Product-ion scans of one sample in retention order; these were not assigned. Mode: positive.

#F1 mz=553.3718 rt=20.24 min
309.2794:2
553.3710:100

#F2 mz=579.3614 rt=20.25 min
309.2783:5
579.3607:100

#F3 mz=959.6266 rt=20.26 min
309.2792:2
957.6120:2
959.6271:100

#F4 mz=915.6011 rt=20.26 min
87.0438:1
309.2790:4
646.4437:2
915.6012:100

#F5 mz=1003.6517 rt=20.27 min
721.3972:1
1001.6400:3
1003.6531:100

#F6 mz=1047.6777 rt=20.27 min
1045.6625:3
1047.6785:100

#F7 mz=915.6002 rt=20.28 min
87.0437:1
309.2793:2
646.4464:2
913.5856:2
915.6006:100

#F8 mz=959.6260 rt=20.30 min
957.6152:3
959.6271:100

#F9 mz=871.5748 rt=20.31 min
309.2795:2
869.5602:2
871.5746:100

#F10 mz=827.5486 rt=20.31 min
309.2776:4
692.4220:9
702.5346:4
827.5470:100

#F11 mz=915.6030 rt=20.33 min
646.4422:5
913.5869:4
915.6000:100

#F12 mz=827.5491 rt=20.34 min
692.4225:8
693.4257:4
702.5387:5
825.5335:4
827.5491:100

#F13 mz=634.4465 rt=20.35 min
90.9769:5
226.9516:14
495.4403:3
634.4445:100

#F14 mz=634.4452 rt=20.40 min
90.9773:4
226.9525:15
495.4414:3
631.9047:4
632.4059:4
634.4453:100

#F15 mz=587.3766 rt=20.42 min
124.0066:13
252.2691:5
334.2409:26
352.2523:100
572.4719:14
587.3768:59

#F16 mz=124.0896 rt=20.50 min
77.0386:3
82.0656:5
83.0609:6
122.0968:40
124.0873:100

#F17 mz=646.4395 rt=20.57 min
69.0693:4
79.0542:2
81.0696:3
83.0855:4
95.0857:4
109.1014:3
121.1014:3
211.2064:4
266.2487:4
285.2426:2
507.4409:100
508.4445:28
644.9084:3
646.4452:84

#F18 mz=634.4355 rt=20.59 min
90.9768:32
226.9524:100
495.4419:34

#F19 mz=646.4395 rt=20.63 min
67.0542:3
69.0700:3
79.0543:3
83.0858:3
95.0865:5
109.1007:3
211.2068:4
266.2485:3
297.2428:2
507.4407:89
508.4443:28
644.4084:3
644.9104:3
646.4445:100

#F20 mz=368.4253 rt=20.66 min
368.4255:100

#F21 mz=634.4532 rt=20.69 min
90.9774:2
226.9511:13
495.4401:3
634.4457:100

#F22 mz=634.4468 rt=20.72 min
90.9769:3
226.9518:13
634.4450:100

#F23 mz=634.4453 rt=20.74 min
226.9518:10
634.4461:100

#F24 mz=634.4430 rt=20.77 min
143.1178:2
226.9530:9
634.4454:100

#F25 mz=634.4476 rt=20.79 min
90.9776:2
226.9520:7
634.4458:100

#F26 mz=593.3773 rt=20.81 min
124.0065:7
334.2395:4
335.2455:4
352.2516:13
353.2555:20
354.2516:5
593.3770:100

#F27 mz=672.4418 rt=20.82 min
120.9662:3
164.0086:13
169.0762:17
529.4230:6
533.4571:5
627.3965:4
634.4464:7
637.4034:4
637.9033:4
670.4409:11
670.9275:3
672.4424:100

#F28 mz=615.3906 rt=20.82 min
199.1327:3
374.2336:3
375.2379:6
595.4570:8
596.4565:4
613.4310:4
613.4656:13
615.3900:100

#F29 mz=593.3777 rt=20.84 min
95.0855:3
124.0066:5
199.1332:3
309.2796:3
334.2405:5
335.2442:4
352.2515:12
353.2563:14
354.2508:5
593.3770:100

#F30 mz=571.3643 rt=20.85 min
569.3997:3
571.3625:100

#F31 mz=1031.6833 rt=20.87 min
646.4454:11
647.4479:5
1031.6843:100

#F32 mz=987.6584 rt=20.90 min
646.4422:7
985.6708:4
987.6582:100

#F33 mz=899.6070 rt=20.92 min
899.6058:100

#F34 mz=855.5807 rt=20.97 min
855.5801:100

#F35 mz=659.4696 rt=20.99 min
627.4065:3
628.4151:4
628.9132:3
657.4143:4
657.4543:4
657.9191:2
659.4702:100

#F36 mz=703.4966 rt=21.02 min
90.9769:1
226.9522:4
634.4448:29
635.4479:12
636.4448:3
671.9334:2
672.4382:2
701.4784:1
703.4966:100

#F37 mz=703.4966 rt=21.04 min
90.9767:1
226.9516:3
362.9279:1
634.4456:18
635.4481:8
636.4500:2
672.4393:1
701.4415:1
701.4797:1
701.9471:1
703.4969:100

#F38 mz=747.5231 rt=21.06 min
182.0584:1
507.4410:1
745.5065:2
747.5227:100

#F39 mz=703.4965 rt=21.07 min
90.9767:1
226.9523:3
355.0701:1
634.4451:17
635.4484:6
636.4499:2
672.4430:1
701.4514:1
701.4803:2
703.4967:100

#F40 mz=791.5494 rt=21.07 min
789.5353:3
791.5494:100

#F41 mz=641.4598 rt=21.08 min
577.3608:5
639.4077:9
641.4597:100

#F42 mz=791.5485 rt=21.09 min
507.2768:1
789.5338:2
791.5486:100

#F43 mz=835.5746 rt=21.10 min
551.3025:1
634.4456:7
635.4492:2
702.4304:1
833.5582:3
835.5748:100

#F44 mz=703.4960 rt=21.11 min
73.0468:3
90.9770:2
226.9521:5
355.0713:2
634.4453:32
635.4500:11
636.4462:3
672.4359:1
701.4783:3
703.4967:100

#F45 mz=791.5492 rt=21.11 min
507.2790:1
789.5305:1
791.5495:100

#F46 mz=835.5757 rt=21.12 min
226.9517:1
551.3041:1
634.4456:4
635.4473:1
702.4337:1
833.5603:2
835.5754:100

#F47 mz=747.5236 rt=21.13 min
240.1006:1
507.4391:2
745.5066:2
747.5226:100

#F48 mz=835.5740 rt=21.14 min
551.3054:1
634.4453:3
635.4493:1
702.4350:1
833.5582:1
835.5753:100

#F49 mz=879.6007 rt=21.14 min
595.3320:1
877.5807:2
879.6021:100

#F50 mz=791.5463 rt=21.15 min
507.2764:1
789.5339:2
791.5499:100

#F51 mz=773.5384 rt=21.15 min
182.0584:1
184.0736:4
226.9513:2
634.4468:2
635.4481:6
636.4472:2
773.5381:100

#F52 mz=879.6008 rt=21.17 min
595.3284:1
877.5858:2
879.6008:100

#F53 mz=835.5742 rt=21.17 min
226.9511:1
551.3010:1
634.4435:6
635.4473:1
702.4310:1
833.5525:2
835.5746:100

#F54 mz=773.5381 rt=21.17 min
184.0736:3
226.9520:2
635.4472:5
636.4480:2
773.5386:100

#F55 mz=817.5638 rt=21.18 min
817.5645:100

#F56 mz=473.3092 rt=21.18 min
472.3020:3
472.8019:1
473.3083:100
473.3434:6

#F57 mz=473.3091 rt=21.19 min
472.3007:1
472.8023:1
473.3080:100
473.3446:5

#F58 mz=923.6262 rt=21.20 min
639.3549:2
921.6058:2
923.6266:100

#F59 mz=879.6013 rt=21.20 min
595.3279:2
877.5773:3
879.6006:100

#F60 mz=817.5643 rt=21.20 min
507.2749:1
817.5646:100

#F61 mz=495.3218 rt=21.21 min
90.9767:1
226.9514:2
311.2946:2
495.3212:100

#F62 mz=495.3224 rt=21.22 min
90.9771:1
226.9517:3
311.2953:2
495.3218:100

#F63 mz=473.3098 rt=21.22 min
311.2959:1
473.3085:100

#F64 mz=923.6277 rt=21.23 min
634.4445:1
639.3557:2
921.6050:3
923.6258:100

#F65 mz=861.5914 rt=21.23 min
861.5900:100

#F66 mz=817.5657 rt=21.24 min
817.5638:100

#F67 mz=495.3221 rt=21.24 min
226.9517:2
311.2957:2
312.2996:1
495.3215:100

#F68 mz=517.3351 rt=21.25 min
311.2947:4
514.9868:1
517.3347:100

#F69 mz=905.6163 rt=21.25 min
90.9770:2
226.9514:2
595.3308:2
634.4451:8
635.4502:4
702.4340:3
905.6178:100

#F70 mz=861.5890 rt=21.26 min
861.5909:100

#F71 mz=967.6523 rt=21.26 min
683.3793:3
965.6363:4
967.6524:100

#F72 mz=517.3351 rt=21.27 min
311.2953:4
312.2983:1
517.3345:100

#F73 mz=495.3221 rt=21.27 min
226.9514:2
311.2946:2
312.2995:1
495.3219:100

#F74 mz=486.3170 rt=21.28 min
311.2956:2
486.3164:100

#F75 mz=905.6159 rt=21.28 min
90.9766:2
595.3276:1
634.4444:9
635.4465:4
702.4341:2
905.6166:100

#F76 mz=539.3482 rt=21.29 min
311.2944:4
312.2989:1
508.3307:1
539.3478:100

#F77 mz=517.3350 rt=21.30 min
242.9254:1
311.2952:3
312.2978:1
486.3156:1
517.3341:100

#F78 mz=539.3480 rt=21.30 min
311.2944:4
312.2975:1
508.3294:1
539.3474:100

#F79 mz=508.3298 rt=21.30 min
311.2959:1
473.3047:1
508.3290:100

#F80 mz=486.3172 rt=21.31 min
486.3162:100
486.8170:47

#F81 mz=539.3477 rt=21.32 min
311.2953:3
312.2967:1
508.3289:2
539.3472:100

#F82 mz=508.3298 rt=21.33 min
311.2956:1
337.3117:1
508.3294:100

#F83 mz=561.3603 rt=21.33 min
311.2950:3
530.3429:3
561.3605:100

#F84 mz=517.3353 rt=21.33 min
311.2963:3
517.3341:100

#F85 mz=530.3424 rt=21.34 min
495.3214:3
495.8242:2
530.3415:100

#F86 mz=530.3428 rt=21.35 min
337.3099:2
530.3430:100

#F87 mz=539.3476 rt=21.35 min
90.9767:1
200.9515:1
311.2948:3
312.2987:1
508.3285:1
539.3476:100

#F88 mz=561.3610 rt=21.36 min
311.2944:2
530.3413:2
561.3601:100

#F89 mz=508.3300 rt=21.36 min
508.3294:100

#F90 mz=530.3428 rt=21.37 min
337.3106:2
530.3423:100

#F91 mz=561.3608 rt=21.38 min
311.2950:3
530.3431:4
561.3606:100

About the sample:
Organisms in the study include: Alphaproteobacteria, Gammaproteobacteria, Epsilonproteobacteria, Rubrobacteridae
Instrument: maXis
This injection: material: bacterial cells; extract: acetone extract of biomass; method: C18 reversed phase, positive ESI, maXis QToF
Study: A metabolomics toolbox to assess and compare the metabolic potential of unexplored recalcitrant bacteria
